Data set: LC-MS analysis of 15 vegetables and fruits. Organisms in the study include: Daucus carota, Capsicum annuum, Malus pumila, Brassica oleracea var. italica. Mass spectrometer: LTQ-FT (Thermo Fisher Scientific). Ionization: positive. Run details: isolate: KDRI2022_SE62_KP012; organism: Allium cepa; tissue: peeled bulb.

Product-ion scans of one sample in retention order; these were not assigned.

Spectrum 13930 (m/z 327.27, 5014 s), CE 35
strong (>30%): 310.18
medium (5-30%): 282.07 292.15 311.08
weak (<5%): 250.25 228.08 286.87 214.09 268.02 213.05 143.02

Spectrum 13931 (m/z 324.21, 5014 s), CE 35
strong (>30%): 268.11
weak (<5%): 306.09 212.15

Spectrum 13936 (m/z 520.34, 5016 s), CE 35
strong (>30%): 504.45
medium (5-30%): 184.01 503.35 185.04 186.06 502.67

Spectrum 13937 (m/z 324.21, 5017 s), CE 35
strong (>30%): 268.13
weak (<5%): 212.07 306.25

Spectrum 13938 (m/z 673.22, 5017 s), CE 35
strong (>30%): 655.50 649.57 605.21 367.01 408.15 379.43 480.27 575.30 591.42 614.30 439.43 555.49 436.40 331.52

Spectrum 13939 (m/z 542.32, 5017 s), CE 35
strong (>30%): 483.36
medium (5-30%): 523.92 524.95
weak (<5%): 413.10 453.63 468.18 380.51 511.08 402.47 423.54 239.10 213.91 312.31 505.34

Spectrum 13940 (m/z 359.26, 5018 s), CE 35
strong (>30%): 341.15
medium (5-30%): 251.27 265.33
weak (<5%): 323.23 342.24 247.27 298.89 121.03 182.73 349.48 280.02 271.09

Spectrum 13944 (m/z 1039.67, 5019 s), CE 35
strong (>30%): 520.37
medium (5-30%): 502.48 534.37 623.14
weak (<5%): 980.76

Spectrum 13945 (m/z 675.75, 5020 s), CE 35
strong (>30%): 658.14 539.73 629.22 657.22 576.30 201.97
medium (5-30%): 438.65 494.81 427.29 393.30 582.96 641.59 413.48 421.52

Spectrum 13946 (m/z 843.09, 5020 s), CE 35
strong (>30%): 687.14 757.29 828.13 801.95 463.28 824.47 385.36 574.33 476.98 542.31 625.30
medium (5-30%): 760.22 739.25 308.70

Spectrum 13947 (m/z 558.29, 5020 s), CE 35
strong (>30%): 499.22
medium (5-30%): 540.56 521.24 342.39 437.80 506.78 429.08 399.54 468.32 529.26 509.29 539.39 310.97
weak (<5%): 481.43

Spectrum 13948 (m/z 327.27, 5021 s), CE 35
strong (>30%): 310.21
medium (5-30%): 250.21 282.14 214.06 228.14 300.21
weak (<5%): 129.05 279.60 143.05 286.88 226.98 130.96 268.06 155.99

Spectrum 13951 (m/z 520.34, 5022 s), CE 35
strong (>30%): 502.34 183.97

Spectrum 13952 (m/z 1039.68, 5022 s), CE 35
strong (>30%): 520.33
medium (5-30%): 502.39 623.26
weak (<5%): 534.55

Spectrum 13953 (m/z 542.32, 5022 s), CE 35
strong (>30%): 483.36
medium (5-30%): 413.12
weak (<5%): 524.26 507.27 481.70

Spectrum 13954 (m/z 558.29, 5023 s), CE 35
strong (>30%): 499.26
medium (5-30%): 540.09 541.27 542.27 535.19 469.34 428.93 311.03 448.56 199.12 389.33
weak (<5%): 401.46 425.31 173.08

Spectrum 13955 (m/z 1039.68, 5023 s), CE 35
strong (>30%): 520.34 521.42 503.47 502.32
medium (5-30%): 535.55 623.22 981.52 624.24
weak (<5%): 1022.03 443.17 534.24

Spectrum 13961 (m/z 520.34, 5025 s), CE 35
strong (>30%): 502.36 183.96

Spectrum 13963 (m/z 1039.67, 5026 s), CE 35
strong (>30%): 520.39 502.42
medium (5-30%): 623.23 534.47
weak (<5%): 443.43

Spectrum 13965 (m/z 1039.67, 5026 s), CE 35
strong (>30%): 520.37 521.42 502.36
medium (5-30%): 503.41 624.13 534.44
weak (<5%): 622.92 535.41 703.86 1022.34

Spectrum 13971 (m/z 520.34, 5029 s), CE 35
strong (>30%): 502.35 183.92

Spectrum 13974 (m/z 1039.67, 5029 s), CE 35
strong (>30%): 520.36 521.40 502.38
medium (5-30%): 503.36 981.95 623.98
weak (<5%): 443.20 623.23 981.35 1011.50 535.30 534.45 815.99

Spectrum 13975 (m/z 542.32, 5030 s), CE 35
strong (>30%): 483.28
weak (<5%): 412.91 506.28 381.11 524.67 480.24 511.94 523.50

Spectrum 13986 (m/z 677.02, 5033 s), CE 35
strong (>30%): 529.11 640.79 529.90 635.27 601.40 546.12 570.28 307.18 459.26 523.13 438.39 395.64 209.16 403.24

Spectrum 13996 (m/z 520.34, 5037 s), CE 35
strong (>30%): 504.40
medium (5-30%): 183.94 185.01 186.10
weak (<5%): 502.41

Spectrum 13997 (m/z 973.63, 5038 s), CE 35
strong (>30%): 911.91 369.37 614.67 654.68 917.44 681.20 851.01 595.32 929.34 551.48 843.19 801.68 667.29
medium (5-30%): 663.40

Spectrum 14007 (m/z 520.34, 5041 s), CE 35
strong (>30%): 504.34
medium (5-30%): 184.00 184.94 185.92
weak (<5%): 502.40

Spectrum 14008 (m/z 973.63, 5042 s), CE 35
strong (>30%): 587.10 746.86
medium (5-30%): 843.39

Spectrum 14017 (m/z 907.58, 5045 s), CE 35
strong (>30%): 454.09
medium (5-30%): 313.32 889.70 436.00 851.02 889.08 779.19 282.49 525.15 483.49
weak (<5%): 665.26 407.31

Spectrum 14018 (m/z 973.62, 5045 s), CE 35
strong (>30%): 955.59 600.24 973.54 717.76 915.88 406.15 618.89 567.30 642.21
medium (5-30%): 559.48 653.17 642.95 873.69

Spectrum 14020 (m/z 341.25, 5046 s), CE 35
strong (>30%): 325.18
medium (5-30%): 307.24
weak (<5%): 247.23

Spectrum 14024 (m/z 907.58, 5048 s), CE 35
strong (>30%): 454.14
medium (5-30%): 313.24 473.88 845.40
weak (<5%): 888.98 889.63 329.31 391.21 887.41 535.12 270.99 436.33 770.86 834.54

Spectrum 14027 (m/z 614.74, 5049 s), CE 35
strong (>30%): 566.15 452.05 573.12 282.56 352.99 330.74 582.60 473.72 565.29 597.22 578.62 596.59 529.49 555.36

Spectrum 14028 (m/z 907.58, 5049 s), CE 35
strong (>30%): 372.30 778.63 455.13 652.34 865.52 321.07 545.68 760.62 890.48 303.29 599.45 395.47 684.08
medium (5-30%): 848.88

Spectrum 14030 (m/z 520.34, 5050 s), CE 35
strong (>30%): 502.36 183.94

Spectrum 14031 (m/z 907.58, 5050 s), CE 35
strong (>30%): 453.85 772.10 512.99 454.54
medium (5-30%): 356.36 889.88 848.67 853.44 313.23 847.29 531.11 577.18 872.70 578.47

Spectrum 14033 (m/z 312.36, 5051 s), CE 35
strong (>30%): 312.45 294.12
medium (5-30%): 276.17 254.23 271.00 295.14 303.81 259.25
weak (<5%): 267.26 128.92 158.03 257.11 225.29 289.06

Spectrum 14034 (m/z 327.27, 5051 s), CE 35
strong (>30%): 310.20
medium (5-30%): 214.14 282.07 250.21 292.21
weak (<5%): 249.21 217.99 143.79 311.10 213.05 128.96 227.20 228.04 155.93

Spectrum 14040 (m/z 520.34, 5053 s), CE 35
strong (>30%): 502.36 184.00

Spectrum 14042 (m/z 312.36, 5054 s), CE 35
strong (>30%): 294.19 312.49
medium (5-30%): 284.16 270.63 239.54 229.16 250.27 295.30 252.10 266.48 255.35 202.01 271.29 303.70

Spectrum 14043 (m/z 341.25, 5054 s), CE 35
strong (>30%): 325.20
medium (5-30%): 307.25
weak (<5%): 108.97 247.23

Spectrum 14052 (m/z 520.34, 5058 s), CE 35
strong (>30%): 502.36 183.91

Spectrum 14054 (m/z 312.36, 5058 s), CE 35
strong (>30%): 312.44 294.18
medium (5-30%): 303.04 271.11 253.95 291.53 265.87 275.98 252.27 264.25 295.18 152.17 248.05 221.07

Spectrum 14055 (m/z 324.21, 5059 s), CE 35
strong (>30%): 268.12
weak (<5%): 212.12

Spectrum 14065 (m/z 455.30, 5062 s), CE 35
strong (>30%): 437.14 314.26
medium (5-30%): 409.23 394.17
weak (<5%): 419.27

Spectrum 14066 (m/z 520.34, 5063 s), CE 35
strong (>30%): 503.35
medium (5-30%): 184.04 185.00

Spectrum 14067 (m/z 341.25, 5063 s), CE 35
strong (>30%): 325.20
medium (5-30%): 307.26
weak (<5%): 246.97

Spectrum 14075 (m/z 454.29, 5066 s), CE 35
strong (>30%): 437.14 314.35
medium (5-30%): 313.64 409.20
weak (<5%): 134.79 419.11 394.54 311.24 202.79 323.33 283.45 432.73 151.01 367.12

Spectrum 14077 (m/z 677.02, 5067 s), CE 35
strong (>30%): 622.97 644.95 600.22 559.08 316.21
medium (5-30%): 649.63 529.11 314.74 507.16 339.13 479.06 376.11 430.47 589.41

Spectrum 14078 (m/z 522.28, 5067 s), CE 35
strong (>30%): 337.22
medium (5-30%): 504.40 503.53 184.11 185.04
weak (<5%): 186.05 214.02 485.99 473.18

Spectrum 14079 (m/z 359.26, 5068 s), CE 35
strong (>30%): 341.22
medium (5-30%): 251.31 323.25 247.27 342.15
weak (<5%): 299.18 233.17 327.59 265.27 135.02 137.03 259.06

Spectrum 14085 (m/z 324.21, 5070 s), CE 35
strong (>30%): 268.11
weak (<5%): 212.11 306.03

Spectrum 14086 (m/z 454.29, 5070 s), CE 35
strong (>30%): 437.18 314.09
medium (5-30%): 409.26 202.91 419.25 381.18 364.50
weak (<5%): 285.19 337.14 325.19 385.58 379.24 393.09 397.23

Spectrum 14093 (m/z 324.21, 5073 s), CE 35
strong (>30%): 268.14
weak (<5%): 212.06 306.00

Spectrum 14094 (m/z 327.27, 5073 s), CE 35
strong (>30%): 310.15
medium (5-30%): 282.09 214.11 228.11 310.97
weak (<5%): 250.14 249.24 128.98 300.20 170.07 292.10 268.20 227.00

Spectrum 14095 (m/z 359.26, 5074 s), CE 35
strong (>30%): 341.17
medium (5-30%): 251.29 265.22 342.17
weak (<5%): 315.12 187.12 247.33 317.80 281.19 201.16

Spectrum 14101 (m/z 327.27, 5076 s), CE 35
strong (>30%): 310.16
medium (5-30%): 282.25 250.20 311.05
weak (<5%): 214.22 128.84 292.30 228.22 143.87 249.16 142.94 129.90 227.41 226.02

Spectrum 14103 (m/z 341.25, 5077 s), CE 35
strong (>30%): 324.26
medium (5-30%): 323.55 248.31 135.05
weak (<5%): 306.18 282.09 301.12 121.98 314.33 300.29 247.30 217.21 231.28 325.27

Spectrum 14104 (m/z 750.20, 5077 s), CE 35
strong (>30%): 731.41 535.47 625.18 533.08 712.47 684.41 741.37 504.80 509.29 648.66 325.17 714.44 293.34
medium (5-30%): 689.31

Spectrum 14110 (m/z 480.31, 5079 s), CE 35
strong (>30%): 339.25
medium (5-30%): 462.20

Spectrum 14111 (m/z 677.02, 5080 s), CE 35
strong (>30%): 658.25 307.09 369.18 255.22 620.36 497.10 563.34 417.09 659.42 603.47 611.56 639.41 496.36 297.09

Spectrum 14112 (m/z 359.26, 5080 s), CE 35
strong (>30%): 341.33
medium (5-30%): 251.27 340.70 265.30 342.25 228.58
weak (<5%): 150.79 247.12 323.08 304.73 303.11 313.37 284.93 187.01

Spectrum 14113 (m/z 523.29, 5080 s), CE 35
strong (>30%): 338.31 505.15 337.26
medium (5-30%): 332.65
weak (<5%): 432.71 301.03 463.48 237.11 435.33 375.47 479.17 311.65 161.83 315.13

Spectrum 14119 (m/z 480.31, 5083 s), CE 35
strong (>30%): 339.27
medium (5-30%): 462.19

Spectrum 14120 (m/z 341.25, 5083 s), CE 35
strong (>30%): 325.31
medium (5-30%): 307.15 324.70
weak (<5%): 247.32 109.03 136.99

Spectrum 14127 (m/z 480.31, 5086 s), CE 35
strong (>30%): 339.31
medium (5-30%): 462.25

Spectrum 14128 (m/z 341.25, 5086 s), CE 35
strong (>30%): 323.21
medium (5-30%): 247.22 135.08 120.98 217.10
weak (<5%): 149.03 231.00 305.14 245.16 299.18

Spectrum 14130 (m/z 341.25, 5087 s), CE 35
strong (>30%): 325.21
medium (5-30%): 307.16
weak (<5%): 247.12 123.04 301.28 108.90

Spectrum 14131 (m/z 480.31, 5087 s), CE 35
strong (>30%): 340.37 339.74
medium (5-30%): 463.25

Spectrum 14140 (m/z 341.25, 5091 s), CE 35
strong (>30%): 325.25
medium (5-30%): 307.27
weak (<5%): 247.13 301.08

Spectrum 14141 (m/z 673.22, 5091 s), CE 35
strong (>30%): 654.70 655.57
medium (5-30%): 559.47 623.12 637.01 594.47 323.21 515.90 454.14 585.78 663.83 514.47 401.07 626.74

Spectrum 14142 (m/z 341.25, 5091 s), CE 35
strong (>30%): 324.15
medium (5-30%): 248.29
weak (<5%): 296.35 135.01 121.03 173.07 245.23 218.19 122.00 306.25 314.05 149.95 135.97 247.33

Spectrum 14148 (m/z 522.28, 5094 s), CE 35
strong (>30%): 337.28
medium (5-30%): 504.01
weak (<5%): 504.89

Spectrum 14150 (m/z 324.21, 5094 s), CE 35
strong (>30%): 268.10
weak (<5%): 212.14

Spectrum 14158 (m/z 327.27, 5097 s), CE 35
strong (>30%): 310.19
medium (5-30%): 282.21 250.19 228.10
weak (<5%): 214.10 268.08 213.10 96.97 297.20 292.11 311.30 128.94 144.03

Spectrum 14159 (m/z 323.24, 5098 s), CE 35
strong (>30%): 268.11
weak (<5%): 212.00

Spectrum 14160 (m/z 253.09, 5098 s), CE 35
strong (>30%): 150.95 235.12 253.05 225.09
medium (5-30%): 207.15 192.90 238.13 211.04 178.95 174.96 217.10 128.97 195.12 197.06

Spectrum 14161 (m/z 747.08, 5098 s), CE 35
strong (>30%): 693.56 691.10 709.24 335.07 514.31 666.12 728.21 729.36 378.05 589.27 601.15 386.85 383.22 433.02

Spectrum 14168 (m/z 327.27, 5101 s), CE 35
strong (>30%): 310.18
medium (5-30%): 282.28 214.02
weak (<5%): 250.16 292.19 228.01 154.99 184.21 128.88 227.07 300.19 97.01 254.21 144.03

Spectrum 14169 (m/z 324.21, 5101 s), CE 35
strong (>30%): 268.12
weak (<5%): 306.22 211.97

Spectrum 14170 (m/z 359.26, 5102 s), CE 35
strong (>30%): 341.25
medium (5-30%): 251.19 265.31
weak (<5%): 149.08 342.59 350.13 247.22 134.90 315.19 255.06 328.90 331.41 316.49 314.21

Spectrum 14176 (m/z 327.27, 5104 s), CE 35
strong (>30%): 310.19
medium (5-30%): 282.10 250.18 214.16
weak (<5%): 228.09 300.09 292.23 155.24 212.05 128.83 143.90 227.03 142.96 249.12

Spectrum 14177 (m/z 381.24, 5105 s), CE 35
strong (>30%): 363.31
medium (5-30%): 339.88 268.94 321.18 112.96
weak (<5%): 364.32 345.18 353.30 144.98 267.17 308.11 362.21 323.24 335.30

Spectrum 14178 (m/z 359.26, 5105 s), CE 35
strong (>30%): 341.26
medium (5-30%): 251.11 265.27 323.14
weak (<5%): 342.32 247.32 331.16 315.12 271.01 211.10 313.23 243.12 196.89 132.99

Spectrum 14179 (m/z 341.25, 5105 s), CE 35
strong (>30%): 324.29
medium (5-30%): 323.63 306.25 135.08
weak (<5%): 135.99 248.17 246.21 314.28 121.08 148.85 247.34 300.20 172.95 232.05

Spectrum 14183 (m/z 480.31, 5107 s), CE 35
strong (>30%): 339.29
medium (5-30%): 462.09

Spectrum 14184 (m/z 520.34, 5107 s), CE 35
strong (>30%): 502.46 184.04 379.23
weak (<5%): 457.33 475.36 453.42 438.35 258.13 168.91

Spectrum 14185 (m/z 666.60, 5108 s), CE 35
strong (>30%): 648.40 610.27 552.14 623.88 553.95 360.21 397.56 596.21 617.57 606.55 249.88
medium (5-30%): 432.07 649.23 484.62

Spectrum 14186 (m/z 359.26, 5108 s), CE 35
strong (>30%): 341.15
medium (5-30%): 251.24 265.26 342.23
weak (<5%): 234.82 247.11 315.37 269.09 271.00 309.97 313.17 323.22 180.99 302.13

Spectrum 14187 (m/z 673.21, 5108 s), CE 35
strong (>30%): 654.51 655.37 467.28 612.39
medium (5-30%): 433.34 490.28 331.07 511.57 611.66 329.06 485.28 428.24 539.51 610.41

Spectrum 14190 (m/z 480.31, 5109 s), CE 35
strong (>30%): 339.28
medium (5-30%): 462.28
